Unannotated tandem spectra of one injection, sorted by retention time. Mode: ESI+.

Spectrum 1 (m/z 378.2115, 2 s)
```
84.9410 | 16
97.1002 | 48
111.0602 | 29
112.9905 | 56
115.0415 | 52
116.8436 | 12
123.1564 | 25
129.1461 | 9
131.1323 | 9
137.1044 | 9
139.1375 | 10
141.0027 | 28
142.1278 | 12
155.1743 | 17
157.1069 | 73
191.2147 | 10
199.1887 | 14
231.0115 | 16
248.1314 | 44
290.2928 | 10
318.1791 | 25
331.2722 | 9
342.4114 | 12
343.2582 | 30
359.1861 | 14
360.2357 | 92
361.2542 | 100
363.1927 | 13
```

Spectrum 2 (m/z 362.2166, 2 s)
```
95.0569 | 3
97.1023 | 16
99.0233 | 24
101.0470 | 10
111.0256 | 8
113.0681 | 16
115.1030 | 7
123.1425 | 7
135.1468 | 3
141.1720 | 3
153.1545 | 3
157.0099 | 17
159.1992 | 3
169.2026 | 3
171.1979 | 7
181.1935 | 5
191.0746 | 3
215.2011 | 7
232.1844 | 8
287.1219 | 4
288.1636 | 6
299.2149 | 4
302.2463 | 7
326.2280 | 4
327.2614 | 9
344.2556 | 28
345.2009 | 100
347.3557 | 3
```

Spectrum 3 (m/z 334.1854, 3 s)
```
95.1180 | 8
99.0091 | 21
101.1340 | 37
109.0857 | 14
111.1378 | 14
113.1540 | 26
115.1058 | 50
123.1443 | 9
131.0309 | 9
139.1134 | 10
141.0791 | 8
143.0092 | 8
149.0756 | 28
155.1490 | 10
157.1509 | 25
165.1891 | 8
167.1729 | 22
169.1252 | 31
171.1599 | 34
189.2310 | 7
204.1388 | 7
256.9500 | 10
267.2193 | 9
271.2011 | 14
274.2406 | 18
299.2347 | 17
316.3214 | 54
317.2713 | 100
```

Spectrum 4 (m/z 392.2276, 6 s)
```
99.1256 | 22
109.0934 | 8
111.1062 | 9
113.1354 | 13
125.1265 | 5
127.1311 | 12
131.0725 | 5
141.0341 | 11
149.1345 | 6
157.0652 | 20
169.1945 | 7
171.2001 | 7
183.1215 | 5
227.0897 | 5
257.2833 | 4
262.1650 | 10
279.2520 | 5
280.2471 | 8
315.2809 | 5
317.2202 | 5
329.2450 | 10
332.1793 | 12
341.2687 | 14
346.2947 | 5
357.2097 | 29
374.1632 | 67
375.2868 | 100
384.2325 | 5
```

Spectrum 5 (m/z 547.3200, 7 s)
```
227.1965 | 10
255.2319 | 9
269.2260 | 17
311.2273 | 13
313.1397 | 9
341.1796 | 10
343.2209 | 10
355.2349 | 10
359.2970 | 10
373.3839 | 12
405.1868 | 8
415.2747 | 10
416.2684 | 9
417.1953 | 58
427.2575 | 19
447.2977 | 10
449.1024 | 23
453.1461 | 9
459.3695 | 28
473.1859 | 14
487.3055 | 27
489.3796 | 18
501.4203 | 17
503.3438 | 12
511.2323 | 21
512.2975 | 30
529.2889 | 100
530.2863 | 65
```

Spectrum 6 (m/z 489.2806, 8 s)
```
211.2158 | 11
212.9754 | 7
227.1805 | 14
255.0951 | 8
267.2118 | 7
269.1379 | 9
297.2133 | 9
357.2428 | 8
359.2200 | 27
369.2707 | 23
390.8776 | 13
397.4474 | 7
401.3065 | 31
413.2898 | 7
415.2787 | 9
425.3906 | 8
429.3257 | 8
431.2322 | 14
443.3821 | 8
445.4294 | 13
447.0986 | 10
453.4323 | 12
454.2718 | 25
470.7045 | 25
471.3790 | 100
472.3064 | 79
478.0903 | 10
480.8429 | 86
```

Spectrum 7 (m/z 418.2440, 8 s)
```
97.0853 | 5
99.0682 | 4
137.0857 | 7
163.1899 | 5
165.1441 | 6
177.2261 | 5
261.1561 | 4
265.2285 | 7
289.1102 | 6
291.3310 | 5
293.2675 | 6
295.0099 | 4
299.1522 | 9
303.2110 | 5
305.0325 | 4
319.2990 | 7
320.9579 | 7
331.2638 | 6
342.2450 | 7
359.2544 | 13
361.2053 | 10
363.2319 | 7
373.3489 | 5
375.3362 | 8
383.2211 | 11
384.2899 | 12
401.1918 | 100
402.1917 | 49
```

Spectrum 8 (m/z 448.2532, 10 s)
```
97.1082 | 15
99.1035 | 18
101.0560 | 8
113.1499 | 19
115.1015 | 19
123.0312 | 14
125.1110 | 9
137.1248 | 7
141.1001 | 16
157.0562 | 13
165.1053 | 6
169.1557 | 33
187.0420 | 10
204.2097 | 11
243.1652 | 8
301.2527 | 7
318.1705 | 44
371.2859 | 14
381.2852 | 12
385.2998 | 9
395.3627 | 7
397.2426 | 8
403.3992 | 7
413.2974 | 43
429.3708 | 8
430.3174 | 25
431.2512 | 100
432.1778 | 6
```

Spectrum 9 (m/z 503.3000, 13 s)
```
123.0802 | 9
256.2466 | 8
265.2057 | 11
273.1436 | 11
280.3492 | 9
286.2820 | 12
303.2126 | 11
313.0984 | 10
317.1088 | 8
330.1971 | 9
349.3194 | 11
371.2985 | 12
373.1860 | 24
383.2344 | 18
385.3915 | 8
404.9508 | 28
409.2551 | 9
415.3161 | 8
427.3885 | 9
443.2996 | 21
445.2370 | 15
459.2375 | 18
467.3988 | 13
468.2898 | 30
471.2251 | 12
485.2095 | 100
486.3092 | 85
494.9123 | 9
```

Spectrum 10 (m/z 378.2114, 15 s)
```
97.1231 | 65
99.0525 | 90
101.1246 | 31
113.1552 | 64
115.0583 | 74
123.1649 | 37
131.0718 | 14
137.1143 | 19
139.0774 | 8
141.1071 | 51
142.1743 | 14
143.0061 | 9
155.1700 | 11
157.1350 | 55
159.1300 | 23
231.1067 | 18
248.2444 | 62
285.2159 | 9
287.2612 | 21
295.0908 | 10
311.1099 | 19
317.8344 | 17
327.1599 | 19
342.2515 | 21
343.2592 | 22
360.2897 | 93
361.2088 | 100
363.2490 | 8
```

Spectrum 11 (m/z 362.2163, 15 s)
```
99.0741 | 24
101.1235 | 10
111.1421 | 9
113.1082 | 13
115.1212 | 7
121.1626 | 3
123.1395 | 14
131.1605 | 3
137.1386 | 3
139.1742 | 5
141.1407 | 6
157.1786 | 7
215.0565 | 11
220.1895 | 3
232.2198 | 6
243.9361 | 3
264.2414 | 3
285.2108 | 4
287.1970 | 3
295.2368 | 3
299.2602 | 6
302.2675 | 7
316.2787 | 5
317.3283 | 3
327.0981 | 7
343.1784 | 3
344.3440 | 25
345.2692 | 100
```

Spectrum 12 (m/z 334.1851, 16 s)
```
99.1349 | 22
101.1376 | 27
109.1386 | 19
111.0590 | 18
113.0918 | 15
115.0587 | 29
121.1515 | 5
123.1606 | 8
125.0927 | 9
127.1553 | 4
143.1367 | 6
149.1292 | 22
153.1643 | 6
155.1651 | 5
157.1089 | 12
167.1496 | 18
171.0562 | 24
187.0921 | 5
204.1188 | 17
225.0649 | 7
241.2426 | 5
267.2816 | 5
270.0541 | 5
271.2472 | 13
274.2770 | 5
299.2751 | 23
316.3144 | 46
317.2092 | 100
```

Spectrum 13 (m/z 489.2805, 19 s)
```
123.1570 | 7
125.0137 | 7
169.0527 | 8
181.2035 | 8
197.1143 | 9
211.2368 | 8
226.9639 | 11
239.1172 | 8
303.1090 | 7
329.2182 | 11
357.1946 | 14
359.2207 | 30
369.1044 | 21
377.2499 | 7
391.0991 | 11
401.3170 | 20
413.3513 | 7
429.2468 | 17
431.3166 | 10
433.2108 | 10
443.3656 | 10
453.2740 | 14
454.3143 | 33
470.2496 | 18
471.2596 | 100
472.2753 | 59
478.0471 | 21
480.8161 | 66
```

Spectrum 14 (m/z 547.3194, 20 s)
```
123.1021 | 8
237.1761 | 9
285.1241 | 12
293.2278 | 9
303.2606 | 9
311.2917 | 12
359.2666 | 9
363.2377 | 8
391.1692 | 8
413.4077 | 8
415.2863 | 8
417.2513 | 71
427.1382 | 10
429.2463 | 8
449.2100 | 26
459.0672 | 11
460.2081 | 12
473.3038 | 11
487.3964 | 21
489.3100 | 16
501.3751 | 9
503.3139 | 17
511.3188 | 14
512.2471 | 23
513.4080 | 12
528.7240 | 26
529.4293 | 100
530.3766 | 48
```

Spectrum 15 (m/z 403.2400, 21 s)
```
123.0964 | 7
151.1254 | 7
169.1148 | 8
183.1121 | 8
189.0263 | 6
193.1824 | 6
197.1955 | 10
255.1949 | 11
269.1757 | 12
271.1540 | 20
283.1500 | 22
285.1229 | 7
305.1400 | 14
315.1935 | 7
326.2412 | 7
329.2626 | 17
339.2972 | 7
341.2109 | 6
343.2142 | 14
345.2460 | 8
357.1912 | 12
358.2305 | 7
361.2838 | 13
367.3583 | 18
368.3210 | 16
384.3935 | 12
385.2570 | 100
386.1760 | 77
```

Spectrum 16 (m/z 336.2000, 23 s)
```
95.1105 | 8
113.1399 | 8
115.1446 | 16
123.1069 | 6
131.0714 | 6
137.1378 | 4
139.1144 | 12
141.1784 | 6
178.1510 | 7
180.9728 | 7
191.0558 | 6
204.1750 | 9
215.2453 | 4
218.2646 | 9
222.1212 | 13
243.2707 | 6
258.2962 | 6
262.3226 | 12
276.2871 | 12
278.2386 | 5
285.2504 | 8
290.2890 | 7
300.2669 | 15
301.2392 | 24
317.2499 | 5
318.3188 | 100
319.1941 | 51
319.8014 | 5
```

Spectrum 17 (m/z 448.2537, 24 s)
```
97.0642 | 13
109.0923 | 17
111.1219 | 13
113.1442 | 20
115.1247 | 19
123.0836 | 17
125.1387 | 8
127.1298 | 8
139.1436 | 7
141.1524 | 13
153.1526 | 7
157.0632 | 17
165.2160 | 9
169.1761 | 28
171.1759 | 7
187.1665 | 10
204.1805 | 12
242.9798 | 8
301.2407 | 11
318.2334 | 44
371.2650 | 16
381.3078 | 11
385.2566 | 8
395.3098 | 7
397.3771 | 8
413.2773 | 47
429.4356 | 9
431.2543 | 100
```

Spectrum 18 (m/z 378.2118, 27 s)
```
97.0995 | 66
99.0621 | 79
101.1306 | 33
111.0839 | 34
113.0576 | 41
115.0694 | 66
117.0670 | 20
123.0831 | 43
125.0307 | 10
127.1571 | 13
131.1067 | 13
137.1217 | 12
139.1197 | 31
141.0456 | 59
142.1099 | 13
155.1924 | 14
157.1342 | 45
191.1449 | 13
231.1313 | 18
248.1923 | 60
295.2359 | 14
311.1993 | 13
318.3759 | 17
320.1992 | 10
342.3694 | 10
343.2727 | 15
360.0508 | 100
361.1461 | 90
```

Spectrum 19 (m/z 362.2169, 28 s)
```
97.0844 | 21
99.0443 | 34
101.1295 | 13
107.1307 | 3
109.1169 | 7
111.0508 | 7
113.0422 | 22
123.0846 | 19
127.1002 | 3
137.1396 | 4
139.1480 | 3
153.0978 | 5
157.0748 | 17
169.1288 | 4
171.1437 | 4
199.1545 | 2
201.1161 | 3
232.2828 | 10
246.2352 | 3
271.1620 | 3
295.2751 | 4
299.2796 | 4
302.3113 | 6
303.3110 | 4
327.2854 | 12
344.4145 | 34
345.2408 | 100
345.9868 | 3
```

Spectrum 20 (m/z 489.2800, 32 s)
```
153.1818 | 8
169.1358 | 6
225.2810 | 6
227.1855 | 9
239.1919 | 8
281.2255 | 9
287.2189 | 8
339.6701 | 6
359.3174 | 22
369.2370 | 14
377.2173 | 9
391.0187 | 19
395.2678 | 7
401.3092 | 8
413.3895 | 8
415.4789 | 8
425.4646 | 6
426.3559 | 6
427.4019 | 8
429.2441 | 9
431.3235 | 17
443.3371 | 7
453.4460 | 15
454.3005 | 18
470.4309 | 17
471.3333 | 100
472.3770 | 86
480.9134 | 69
```

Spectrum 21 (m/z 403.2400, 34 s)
```
95.0639 | 5
99.1214 | 5
111.1493 | 5
123.1189 | 10
151.1107 | 5
169.1948 | 6
195.0786 | 5
233.1288 | 5
255.1874 | 13
271.2597 | 14
273.1746 | 6
283.2146 | 13
286.8915 | 6
305.0997 | 5
315.2658 | 8
329.1555 | 16
343.2187 | 8
344.2702 | 7
345.2941 | 10
357.2762 | 19
359.2602 | 8
361.2437 | 5
367.3622 | 12
368.2268 | 12
373.2812 | 5
375.3439 | 4
385.1254 | 100
386.2455 | 81
```

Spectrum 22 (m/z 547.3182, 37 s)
```
123.1140 | 9
137.1122 | 8
285.1295 | 9
311.3516 | 13
341.1315 | 9
357.1948 | 14
361.1974 | 10
373.3997 | 8
375.2613 | 9
403.3000 | 9
417.2879 | 56
427.2494 | 19
449.1892 | 23
459.3052 | 17
471.3186 | 15
485.3410 | 8
487.3589 | 12
489.3219 | 17
494.6044 | 8
501.4557 | 12
503.4387 | 10
511.4045 | 10
512.3339 | 24
513.3495 | 11
515.3701 | 8
528.4874 | 14
529.3390 | 100
530.2476 | 49
```

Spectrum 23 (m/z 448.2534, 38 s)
```
97.0881 | 12
99.0460 | 19
109.0799 | 17
111.0599 | 11
113.0622 | 12
115.0658 | 18
123.0849 | 14
125.0862 | 6
127.0746 | 7
137.0733 | 6
139.0584 | 6
141.1432 | 13
153.1776 | 6
157.0895 | 19
169.1288 | 25
187.1218 | 10
204.1791 | 9
301.3188 | 5
318.2608 | 33
371.1082 | 16
373.2376 | 6
381.2350 | 12
385.2312 | 8
388.2881 | 10
413.1995 | 33
429.3986 | 7
430.4503 | 32
431.2256 | 100
```

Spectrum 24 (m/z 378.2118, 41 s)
```
99.0530 | 90
101.0978 | 43
110.0115 | 10
111.1128 | 48
113.1202 | 35
115.0554 | 55
121.1646 | 6
123.1329 | 37
125.0683 | 12
127.0636 | 7
131.0245 | 9
137.1442 | 11
138.1587 | 7
139.0647 | 8
141.1077 | 33
157.1025 | 40
159.1838 | 16
191.2210 | 14
217.1456 | 10
248.2129 | 47
290.2738 | 9
311.2899 | 13
318.3429 | 16
327.3614 | 7
331.1086 | 6
343.2767 | 25
360.3484 | 67
361.2718 | 100
```

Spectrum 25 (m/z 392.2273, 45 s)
```
99.0724 | 35
101.0508 | 12
109.0380 | 14
113.1362 | 38
115.1196 | 16
123.1481 | 15
125.0549 | 7
127.0434 | 8
141.1313 | 8
149.1677 | 12
153.1138 | 7
157.1314 | 30
171.0508 | 8
181.0785 | 6
262.2675 | 13
279.1143 | 8
280.2217 | 6
301.2684 | 6
325.2614 | 9
329.2361 | 17
341.2640 | 8
346.3134 | 8
347.2959 | 9
348.3797 | 8
356.3055 | 13
357.2351 | 41
374.2849 | 79
375.2860 | 100
```

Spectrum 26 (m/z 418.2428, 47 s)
```
92.1098 | 56
104.9354 | 58
107.0825 | 45
123.0807 | 100
130.0662 | 47
136.8383 | 50
178.8676 | 56
197.0822 | 56
200.9654 | 56
239.9786 | 57
248.9257 | 65
255.2269 | 56
355.2255 | 50
371.4539 | 55
401.1936 | 66
```

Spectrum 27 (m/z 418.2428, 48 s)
```
121.1379 | 3
123.1491 | 8
203.1697 | 3
210.9680 | 4
233.1683 | 4
240.2677 | 3
261.1922 | 5
271.3272 | 5
275.2105 | 4
289.1813 | 4
293.2126 | 4
299.1836 | 3
305.1878 | 6
331.2867 | 5
341.2220 | 4
342.2317 | 3
356.2792 | 4
357.2376 | 6
359.1064 | 14
361.1822 | 8
363.2993 | 4
373.2821 | 10
375.2194 | 10
383.3607 | 6
384.2949 | 11
391.3986 | 5
401.2312 | 100
402.1961 | 28
```

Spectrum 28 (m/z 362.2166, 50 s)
```
99.0991 | 21
111.1446 | 8
113.1062 | 19
115.0991 | 10
123.1160 | 6
129.1169 | 3
130.9375 | 3
139.1166 | 6
141.1243 | 6
157.1130 | 15
169.2044 | 3
183.1457 | 3
215.2119 | 4
227.1652 | 3
232.1765 | 3
276.7994 | 3
287.1862 | 4
295.2204 | 3
299.2534 | 5
300.2671 | 3
302.1542 | 4
317.2780 | 3
318.0629 | 5
327.0279 | 8
343.3214 | 9
344.2549 | 28
345.2049 | 100
347.3251 | 5
```

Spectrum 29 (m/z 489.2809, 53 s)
```
123.1296 | 12
265.1556 | 10
287.1789 | 12
295.2909 | 10
299.1694 | 11
302.1142 | 10
316.3607 | 11
341.1528 | 11
343.2568 | 9
359.1580 | 26
360.8853 | 13
368.9771 | 25
373.1439 | 10
391.1743 | 13
401.3511 | 16
411.3622 | 10
412.4306 | 14
429.2829 | 24
431.2653 | 15
433.2766 | 9
443.3092 | 19
447.3067 | 9
453.2965 | 18
454.2875 | 24
470.5548 | 25
471.2583 | 100
472.2136 | 91
480.7646 | 74
```

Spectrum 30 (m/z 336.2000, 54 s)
```
71.0636 | 3
99.1290 | 5
101.1246 | 12
109.1428 | 5
111.1210 | 3
113.0973 | 4
115.0910 | 9
123.0697 | 13
166.0859 | 4
169.1171 | 7
179.1206 | 5
218.1852 | 4
222.1825 | 12
248.0350 | 6
258.1768 | 4
269.2309 | 3
272.2343 | 3
273.1873 | 4
276.1279 | 9
278.1364 | 7
285.3268 | 3
290.2979 | 11
291.0346 | 3
294.2815 | 4
300.3287 | 6
301.2011 | 5
318.1665 | 100
319.2324 | 30
```

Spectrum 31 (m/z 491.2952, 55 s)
```
99.1337 | 11
109.1238 | 9
111.0912 | 16
113.0573 | 28
115.1151 | 13
123.1032 | 27
131.1082 | 12
141.0935 | 13
153.1776 | 10
157.1977 | 24
179.1193 | 9
181.0984 | 10
248.2362 | 10
362.3175 | 81
415.2303 | 14
425.2451 | 13
429.2900 | 13
431.6937 | 17
432.4278 | 27
433.7128 | 10
446.3973 | 10
448.4270 | 9
456.3142 | 15
457.2830 | 49
473.4881 | 41
474.3621 | 79
475.2902 | 100
483.6822 | 12
```

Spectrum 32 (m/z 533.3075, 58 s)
```
213.1361 | 7
245.0725 | 8
255.0822 | 12
269.1587 | 8
271.0615 | 8
327.1010 | 9
329.1859 | 10
343.2907 | 9
345.1316 | 8
360.3340 | 7
403.3276 | 50
413.2895 | 13
435.1462 | 22
439.1964 | 8
445.3255 | 27
455.3811 | 8
456.2436 | 10
459.0758 | 9
473.2907 | 23
475.3594 | 14
480.2592 | 10
489.3080 | 10
497.3412 | 14
498.3241 | 24
514.3098 | 11
515.2594 | 100
516.2922 | 72
524.7961 | 100
```

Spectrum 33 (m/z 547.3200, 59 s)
```
267.1774 | 12
271.2802 | 11
275.0677 | 10
277.1414 | 11
311.2875 | 16
319.0735 | 9
341.3919 | 13
343.3203 | 9
359.2636 | 11
374.2704 | 15
417.1907 | 72
427.3671 | 23
431.4473 | 11
433.4062 | 11
447.1425 | 16
449.2912 | 19
453.4248 | 12
459.3531 | 28
485.3618 | 12
487.3744 | 24
488.7378 | 10
489.4039 | 13
501.5078 | 10
511.4516 | 11
512.3043 | 25
528.7241 | 33
529.4420 | 100
530.3334 | 71
```

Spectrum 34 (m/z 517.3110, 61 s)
```
123.0010 | 9
137.0567 | 11
197.1140 | 11
229.1311 | 11
237.1502 | 7
252.9693 | 9
255.1533 | 21
269.1393 | 9
271.1770 | 8
311.2547 | 14
313.2011 | 10
325.1173 | 9
327.2717 | 12
329.1731 | 15
355.1795 | 9
385.2557 | 15
387.2790 | 36
397.2321 | 29
419.0838 | 20
429.1945 | 15
441.2492 | 12
454.3077 | 8
457.3327 | 23
459.3320 | 16
471.3025 | 16
482.3065 | 19
499.2610 | 100
500.3250 | 62
```

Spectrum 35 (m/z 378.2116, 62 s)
```
99.0766 | 50
101.1339 | 44
105.1216 | 9
111.0553 | 42
113.0325 | 52
115.0276 | 65
123.1662 | 32
125.0570 | 15
126.0286 | 8
127.0742 | 8
129.1115 | 8
130.9955 | 13
137.1702 | 14
141.0859 | 21
142.1156 | 10
157.0700 | 36
159.0294 | 14
191.2468 | 9
231.0921 | 24
248.2505 | 46
311.1919 | 11
315.3737 | 9
320.2747 | 8
325.3079 | 8
343.3067 | 28
359.2480 | 12
360.2473 | 100
361.2267 | 64
```

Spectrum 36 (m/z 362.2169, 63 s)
```
95.0135 | 5
99.0464 | 32
101.0907 | 7
111.1063 | 8
113.1134 | 17
115.1360 | 8
123.1656 | 7
157.1084 | 14
173.1296 | 2
181.2096 | 4
203.9147 | 3
211.2596 | 4
215.1555 | 6
232.2330 | 6
243.2700 | 2
274.2309 | 3
278.1604 | 2
287.0752 | 3
295.1984 | 2
299.0668 | 3
302.0935 | 5
317.2998 | 3
319.9751 | 2
327.2073 | 11
344.2550 | 23
345.2946 | 100
```

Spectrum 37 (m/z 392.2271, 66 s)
```
101.1413 | 8
111.0848 | 14
113.0624 | 28
123.1098 | 15
125.1233 | 9
127.1456 | 7
137.1214 | 5
141.1238 | 11
149.1645 | 12
153.1799 | 7
157.1765 | 23
169.0978 | 7
171.1075 | 12
262.2222 | 14
279.2633 | 5
280.1532 | 7
301.2057 | 6
318.3668 | 5
329.3160 | 13
332.2714 | 11
334.3299 | 7
341.1317 | 11
346.3773 | 8
357.2691 | 40
373.3579 | 15
374.3031 | 82
375.2868 | 100
384.2905 | 5
```

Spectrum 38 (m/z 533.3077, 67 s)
```
255.1830 | 13
327.2020 | 9
328.3788 | 8
329.1678 | 11
343.1692 | 12
345.1687 | 9
347.3307 | 10
403.3163 | 46
413.2675 | 15
417.3053 | 8
433.2983 | 11
435.2864 | 25
445.4771 | 19
456.3851 | 9
457.3502 | 10
458.1482 | 7
459.2772 | 12
471.3382 | 11
473.4100 | 33
475.2636 | 24
487.4427 | 10
489.4204 | 13
497.5130 | 9
498.4084 | 25
515.2800 | 100
516.2546 | 58
521.9313 | 11
524.9296 | 81
```

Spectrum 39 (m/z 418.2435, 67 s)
```
97.0650 | 96
109.1019 | 53
113.0595 | 69
117.0541 | 44
122.8605 | 51
123.0803 | 100
141.9556 | 52
151.0750 | 49
178.8494 | 55
206.7856 | 60
401.2424 | 56
401.3094 | 69
407.0981 | 57
```

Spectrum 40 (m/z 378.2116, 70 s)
```
97.1282 | 69
99.0709 | 92
101.1048 | 38
109.1493 | 25
113.0679 | 64
115.0760 | 82
121.0999 | 15
123.1369 | 48
123.9862 | 15
131.1071 | 22
141.0859 | 51
142.1470 | 27
157.1343 | 74
171.2059 | 14
180.2052 | 10
181.1578 | 9
191.2393 | 11
192.2101 | 12
218.1709 | 9
248.2174 | 56
264.2256 | 9
287.0724 | 11
316.2977 | 9
327.2960 | 10
332.2930 | 16
343.1487 | 39
360.2050 | 100
361.1968 | 91
```

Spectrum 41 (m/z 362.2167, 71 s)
```
97.1035 | 17
99.0490 | 28
109.1266 | 3
111.0907 | 7
113.0769 | 16
115.0988 | 12
121.1482 | 5
123.1186 | 10
131.0878 | 3
139.1138 | 4
153.1329 | 3
157.0816 | 13
171.0794 | 3
181.1578 | 7
194.1733 | 2
215.1989 | 4
232.1524 | 8
271.2875 | 3
285.2152 | 4
295.1707 | 4
302.1500 | 7
303.1688 | 3
310.9181 | 4
327.2316 | 8
344.3491 | 29
345.1979 | 100
345.8457 | 2
```

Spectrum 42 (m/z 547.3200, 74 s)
```
195.1250 | 10
219.2549 | 9
245.1375 | 8
285.1413 | 14
287.0418 | 9
311.2618 | 22
329.2141 | 11
333.3688 | 9
359.1633 | 11
361.2610 | 9
385.2139 | 9
417.1442 | 55
427.2360 | 11
433.1100 | 9
443.3382 | 8
449.0648 | 29
457.0864 | 9
459.2242 | 20
471.3375 | 10
485.4428 | 10
487.3373 | 30
489.3933 | 29
503.2972 | 15
511.3233 | 13
512.3793 | 23
528.7227 | 30
529.3999 | 100
530.2881 | 58
```

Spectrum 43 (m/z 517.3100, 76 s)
```
195.1749 | 14
237.1659 | 13
255.1309 | 33
271.1613 | 11
273.1348 | 11
294.9669 | 12
300.2963 | 12
311.1397 | 19
313.1224 | 10
325.2030 | 15
327.2649 | 15
329.2740 | 26
369.1866 | 11
385.0563 | 19
387.1302 | 44
397.1558 | 25
419.1801 | 27
429.2976 | 19
441.3218 | 12
443.3537 | 18
457.3832 | 28
459.1676 | 38
471.2867 | 13
473.3279 | 16
482.3103 | 27
498.4412 | 13
499.3165 | 100
500.3792 | 74
```

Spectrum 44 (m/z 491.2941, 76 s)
```
99.0941 | 8
111.0524 | 18
113.0257 | 21
115.0249 | 8
123.0449 | 40
125.1264 | 14
141.0954 | 16
153.1729 | 8
157.1392 | 17
164.9934 | 10
169.1495 | 12
170.9964 | 11
248.1930 | 13
253.2662 | 11
345.2386 | 8
361.3147 | 8
362.2260 | 73
415.3950 | 15
417.2566 | 8
418.3758 | 18
425.1885 | 8
432.2382 | 32
441.3821 | 11
447.3799 | 8
457.2624 | 51
473.5598 | 38
474.3251 | 81
475.2523 | 100
```

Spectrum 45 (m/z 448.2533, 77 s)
```
97.1360 | 18
99.0267 | 22
109.1002 | 19
111.0798 | 14
113.1117 | 22
115.0644 | 22
123.1096 | 18
125.1165 | 11
127.0750 | 8
137.0575 | 10
139.1098 | 8
141.0934 | 13
155.1346 | 10
157.0142 | 23
165.1554 | 10
169.1396 | 38
204.1729 | 10
301.0916 | 8
318.1988 | 44
371.3188 | 12
381.2557 | 12
385.0737 | 13
397.3060 | 10
403.3833 | 8
413.1871 | 43
429.4348 | 13
430.4261 | 42
431.2350 | 100
```

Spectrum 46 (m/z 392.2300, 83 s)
```
97.0641 | 18
99.0345 | 27
101.0925 | 6
109.1202 | 8
111.0461 | 11
113.0426 | 25
115.0825 | 12
123.1357 | 12
125.0589 | 10
127.1323 | 10
131.0989 | 8
141.1328 | 6
149.1593 | 10
153.0994 | 6
157.0726 | 25
169.1633 | 14
170.9469 | 12
215.1959 | 6
262.2458 | 10
329.2642 | 11
332.2219 | 7
341.1626 | 18
348.4291 | 7
356.2193 | 9
357.1587 | 35
373.2121 | 7
374.2724 | 80
375.2707 | 100
```

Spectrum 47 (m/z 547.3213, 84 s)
```
255.0817 | 8
269.2230 | 11
271.1080 | 11
283.1000 | 9
287.2440 | 8
289.1537 | 8
293.1815 | 9
311.2871 | 21
329.2350 | 8
359.1500 | 14
373.1689 | 14
415.3200 | 9
417.2470 | 69
427.2307 | 12
449.1768 | 24
459.3040 | 16
470.3490 | 14
471.3433 | 12
487.3469 | 20
489.2561 | 19
501.4201 | 8
503.1831 | 25
511.4742 | 13
512.4240 | 23
528.4037 | 23
529.3016 | 100
530.3231 | 52
538.6254 | 14
```

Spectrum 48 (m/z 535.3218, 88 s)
```
307.1678 | 7
333.2460 | 9
335.2251 | 8
347.3370 | 8
349.1841 | 10
351.3063 | 8
361.1877 | 11
363.2914 | 16
365.1502 | 12
377.1731 | 9
405.3078 | 35
415.2977 | 10
421.2047 | 11
435.3107 | 11
437.1535 | 15
447.2353 | 17
461.2603 | 11
473.3470 | 10
475.2490 | 26
477.2797 | 25
489.3918 | 8
491.3737 | 11
499.5456 | 20
500.3889 | 11
516.7639 | 23
517.3943 | 100
518.3294 | 28
526.5957 | 10
```

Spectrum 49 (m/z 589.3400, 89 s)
```
197.2072 | 9
211.0225 | 11
245.2040 | 11
253.1522 | 15
271.1585 | 16
325.1731 | 10
327.2766 | 9
385.3581 | 15
399.3840 | 15
401.2510 | 17
403.3474 | 10
457.1236 | 10
459.2878 | 50
469.2896 | 16
475.2204 | 10
491.1200 | 19
501.3871 | 20
513.4326 | 21
515.3380 | 11
528.9041 | 11
531.5050 | 14
536.2947 | 12
545.3196 | 15
553.3600 | 15
554.3560 | 24
557.4069 | 11
571.2451 | 100
572.4360 | 59
```

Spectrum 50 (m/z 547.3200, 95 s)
```
123.1152 | 11
139.0586 | 7
169.1801 | 8
169.9513 | 6
229.1943 | 7
269.2075 | 8
285.1779 | 7
311.2779 | 10
341.2636 | 7
357.3578 | 12
359.2291 | 6
361.3014 | 8
417.3716 | 59
427.3489 | 15
431.2448 | 8
433.3703 | 6
449.1693 | 17
459.3728 | 11
470.3922 | 7
473.2427 | 9
487.2042 | 21
489.3069 | 22
503.3669 | 12
511.2327 | 18
512.3393 | 24
529.2665 | 100
530.3863 | 51
538.3231 | 7
```

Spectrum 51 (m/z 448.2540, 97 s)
```
99.1115 | 21
109.1302 | 14
113.0783 | 12
115.1121 | 16
123.0776 | 17
125.1494 | 8
127.0960 | 7
141.1623 | 17
153.1732 | 6
155.1679 | 5
157.1144 | 17
169.1045 | 30
171.0596 | 5
183.1421 | 5
187.1596 | 6
204.2173 | 13
243.1050 | 5
301.0897 | 8
318.2115 | 32
371.2885 | 10
381.2749 | 9
385.3421 | 8
397.2358 | 9
412.0829 | 6
413.2383 | 20
429.3041 | 12
430.3113 | 35
431.2387 | 100
```

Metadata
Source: Homo sapiens
MS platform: LTQ Orbitrap Velos
Extract: chloroform/methanol lipid phase (MPLEx)
Treatment: mock infection (no virus)
Method: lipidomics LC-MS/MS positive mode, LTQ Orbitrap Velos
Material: hepatocarcinoma cell line cells
Time: 72 h
Study: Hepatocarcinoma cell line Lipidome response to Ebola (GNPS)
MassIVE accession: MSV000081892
